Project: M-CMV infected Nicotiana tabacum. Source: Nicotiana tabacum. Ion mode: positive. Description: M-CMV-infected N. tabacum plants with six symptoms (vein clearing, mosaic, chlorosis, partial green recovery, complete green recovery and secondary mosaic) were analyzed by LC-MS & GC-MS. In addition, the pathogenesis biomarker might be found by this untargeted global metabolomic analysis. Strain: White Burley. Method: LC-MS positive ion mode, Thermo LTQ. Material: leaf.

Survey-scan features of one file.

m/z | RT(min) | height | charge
757.6 | 4.18 | 1.6e4 | 1
238.2 | 4.18 | 1.6e4 | -
991.5 | 4.18 | 1.5e4 | 1
827.5 | 4.18 | 1.2e4 | 1
411.5 | 4.18 | 1.2e4 | -
485.4 | 4.18 | 1.1e4 | -
308.4 | 4.18 | 9.5e3 | -
241.2 | 4.19 | 3.5e4 | -
353.3 | 4.19 | 2.3e4 | -
242.2 | 4.19 | 1.4e4 | -
412.4 | 4.19 | 1.1e4 | -
606.2 | 4.20 | 2.6e4 | 1
611.5 | 4.20 | 1.7e4 | -
373.4 | 4.20 | 1.7e4 | -
331.3 | 4.20 | 1.4e4 | -
392.3 | 4.20 | 1.3e4 | -
368.2 | 4.20 | 1.3e4 | -
329.3 | 4.20 | 1.0e4 | -
810.6 | 4.20 | 1.0e4 | -
431.4 | 4.20 | 9.1e3 | -
837.1 | 4.21 | 2.1e4 | 1
347.3 | 4.21 | 1.7e4 | -
537.3 | 4.21 | 9.9e3 | -
402.1 | 4.22 | 3.8e4 | 1
549.1 | 4.22 | 3.5e4 | -
218.2 | 4.23 | 2.6e4 | -
341.4 | 4.23 | 1.9e4 | -
254.2 | 4.23 | 1.7e4 | -
193.2 | 4.23 | 1.6e4 | -
226.2 | 4.23 | 1.6e4 | -
215.1 | 4.23 | 1.4e4 | -
522.3 | 4.23 | 1.9e4 | -
523.4 | 4.23 | 1.6e4 | -
390.2 | 4.24 | 2.8e4 | -
255.2 | 4.24 | 2.3e4 | -
458.1 | 4.24 | 1.6e4 | -
187.1 | 4.25 | 3.0e4 | -
291.3 | 4.25 | 1.5e4 | -
793.4 | 4.25 | 1.3e4 | 1
388.2 | 4.25 | 1.2e4 | -
362.3 | 4.25 | 1.1e4 | -
327.3 | 4.25 | 9.1e3 | -
309.2 | 4.25 | 4.2e4 | 1
303.4 | 4.25 | 2.1e4 | -
94.1 | 4.25 | 1.6e4 | -
821.3 | 4.25 | 1.6e4 | 1
375.3 | 4.25 | 1.4e4 | -
260.2 | 4.25 | 1.4e4 | -
859.5 | 4.25 | 1.3e4 | 1
836.5 | 4.25 | 9.5e3 | -
554.5 | 4.26 | 3.6e4 | 1
238.2 | 4.26 | 2.7e4 | -
367.4 | 4.26 | 1.2e4 | -
490.4 | 4.26 | 9.9e3 | -
237.2 | 4.27 | 1.6e4 | -
806.6 | 4.28 | 2.5e4 | -
433.4 | 4.28 | 2.2e4 | 1
976.7 | 4.28 | 1.8e4 | 1
511.5 | 4.28 | 1.2e4 | 1
258.2 | 4.28 | 9.9e3 | -
829.6 | 4.29 | 3.0e4 | 1
823.8 | 4.29 | 2.8e4 | -
268.1 | 4.29 | 2.5e4 | -
953.8 | 4.29 | 1.9e4 | -
492.2 | 4.29 | 1.3e4 | -
627.3 | 4.29 | 9.1e3 | -
824.4 | 4.30 | 1.7e4 | 1
345.4 | 4.31 | 9.4e3 | -
344.4 | 4.32 | 1.9e4 | -
129.1 | 4.32 | 1.8e4 | -
283.2 | 4.32 | 1.2e4 | -
208.2 | 4.33 | 3.0e4 | -
405.3 | 4.33 | 2.9e4 | -
390.3 | 4.33 | 2.1e4 | -
90.1 | 4.33 | 2.0e4 | -
406.3 | 4.33 | 2.0e4 | -
226.1 | 4.33 | 1.8e4 | -
231.3 | 4.33 | 1.6e4 | -
389.4 | 4.33 | 1.5e4 | -
525.5 | 4.33 | 1.4e4 | 1
985.5 | 4.33 | 1.1e4 | -
265.2 | 4.33 | 1.0e4 | -
282.3 | 4.33 | 1.0e4 | -
427.4 | 4.33 | 9.1e3 | -
300.3 | 4.33 | 1.8e4 | -
413.5 | 4.33 | 1.8e4 | -
404.4 | 4.33 | 1.6e4 | -
493.3 | 4.34 | 5.0e4 | 1
381.4 | 4.34 | 3.5e4 | -
337.3 | 4.34 | 1.2e4 | -
315.3 | 4.34 | 1.1e4 | -
243.2 | 4.34 | 1.1e4 | -
286.4 | 4.35 | 1.9e4 | -
351.6 | 4.35 | 1.8e4 | -
146.1 | 4.35 | 1.2e4 | -
761.4 | 4.35 | 1.0e4 | -
578.5 | 4.36 | 1.8e4 | 1
353.2 | 4.36 | 1.8e4 | -
330.3 | 4.36 | 1.6e4 | -
331.3 | 4.36 | 1.2e4 | -
589.6 | 4.36 | 1.0e4 | -
317.4 | 4.36 | 1.0e4 | -
173.1 | 4.36 | 2.1e4 | -
690.8 | 4.36 | 1.1e4 | -
805.4 | 4.37 | 3.4e4 | 1
377.3 | 4.37 | 2.7e4 | 1
459.6 | 4.37 | 1.2e4 | -
419.3 | 4.37 | 1.1e4 | -
355.2 | 4.37 | 9.1e3 | -
246.3 | 4.38 | 2.5e4 | -
752.1 | 4.38 | 1.8e4 | -
422.3 | 4.38 | 1.2e4 | -
371.3 | 4.38 | 1.2e4 | -
86.4 | 4.39 | 3.3e4 | -
220.1 | 4.39 | 3.2e4 | -
606.3 | 4.39 | 9.9e3 | -
495.3 | 4.39 | 9.8e3 | -
225.2 | 4.39 | 1.6e4 | -
428.4 | 4.39 | 1.3e4 | -
429.5 | 4.39 | 9.1e3 | -
179.3 | 4.42 | 1.7e4 | -
385.4 | 4.42 | 1.7e4 | -
386.5 | 4.42 | 1.2e4 | -
338.3 | 4.42 | 1.0e4 | -
357.3 | 4.42 | 2.1e4 | -
821.3 | 4.42 | 1.3e4 | 1
358.4 | 4.43 | 3.8e4 | -
539.4 | 4.43 | 1.0e4 | -
387.4 | 4.43 | 9.6e3 | -
383.4 | 4.43 | 9.2e3 | -
823.7 | 4.44 | 2.7e4 | 1
502.4 | 4.44 | 1.8e4 | -
448.2 | 4.44 | 1.6e4 | -
415.4 | 4.44 | 1.5e4 | -
886.6 | 4.44 | 1.5e4 | -
507.5 | 4.44 | 1.0e4 | -
475.4 | 4.44 | 1.0e4 | -
582.1 | 4.44 | 9.5e3 | -
863.4 | 4.44 | 3.8e4 | 1
395.3 | 4.44 | 2.8e4 | -
846.5 | 4.44 | 1.8e4 | 1
587.6 | 4.44 | 1.8e4 | -
426.4 | 4.44 | 1.4e4 | -
376.3 | 4.44 | 1.4e4 | -
92.3 | 4.44 | 1.4e4 | -
871.1 | 4.44 | 1.3e4 | 1
545.4 | 4.44 | 1.2e4 | -
835.5 | 4.44 | 1.1e4 | 1
885.5 | 4.44 | 1.0e4 | -
902.3 | 4.44 | 1.0e4 | -
969.2 | 4.44 | 1.0e4 | -
416.3 | 4.44 | 9.7e3 | -
444.4 | 4.44 | 9.3e3 | -
860.4 | 4.45 | 4.0e4 | 1
381.3 | 4.45 | 3.6e4 | 1
865.4 | 4.45 | 2.1e4 | 1
845.5 | 4.45 | 2.0e4 | -
967.3 | 4.45 | 1.9e4 | 1
882.4 | 4.45 | 1.6e4 | 1
296.1 | 4.45 | 1.5e4 | -
903.4 | 4.45 | 1.3e4 | 1
407.5 | 4.46 | 3.1e4 | 1
251.2 | 4.46 | 1.9e4 | -
882.0 | 4.46 | 1.6e4 | -
483.5 | 4.46 | 1.4e4 | -
441.5 | 4.46 | 1.3e4 | -
439.5 | 4.46 | 1.1e4 | -
585.6 | 4.46 | 1.1e4 | -
887.4 | 4.46 | 9.5e3 | -
470.7 | 4.46 | 9.1e3 | -
374.2 | 4.47 | 2.9e4 | -
222.1 | 4.47 | 2.7e4 | -
226.2 | 4.47 | 2.2e4 | -
329.3 | 4.47 | 1.6e4 | -
589.6 | 4.47 | 1.2e4 | -
952.5 | 4.47 | 1.0e4 | -
433.5 | 4.47 | 2.1e4 | -
346.2 | 4.47 | 1.6e4 | -
535.5 | 4.47 | 1.4e4 | -
446.3 | 4.47 | 1.1e4 | -
976.6 | 4.48 | 3.0e4 | 1
488.7 | 4.48 | 1.6e4 | 1
148.0 | 4.48 | 1.5e4 | -
434.4 | 4.48 | 1.3e4 | -
411.1 | 4.48 | 1.3e4 | -
389.3 | 4.48 | 1.3e4 | -
603.5 | 4.49 | 2.3e4 | 1
637.5 | 4.49 | 1.7e4 | -
360.2 | 4.49 | 1.4e4 | -
328.3 | 4.49 | 1.2e4 | -
390.4 | 4.49 | 9.9e3 | -
598.3 | 4.50 | 3.8e4 | 1
638.5 | 4.50 | 1.5e4 | 1
291.2 | 4.51 | 5.6e4 | 1
313.3 | 4.51 | 1.6e4 | -
314.3 | 4.51 | 1.3e4 | -
323.2 | 4.51 | 1.3e4 | -
361.3 | 4.51 | 1.3e4 | -
443.4 | 4.51 | 1.0e4 | -
547.5 | 4.51 | 1.0e4 | -
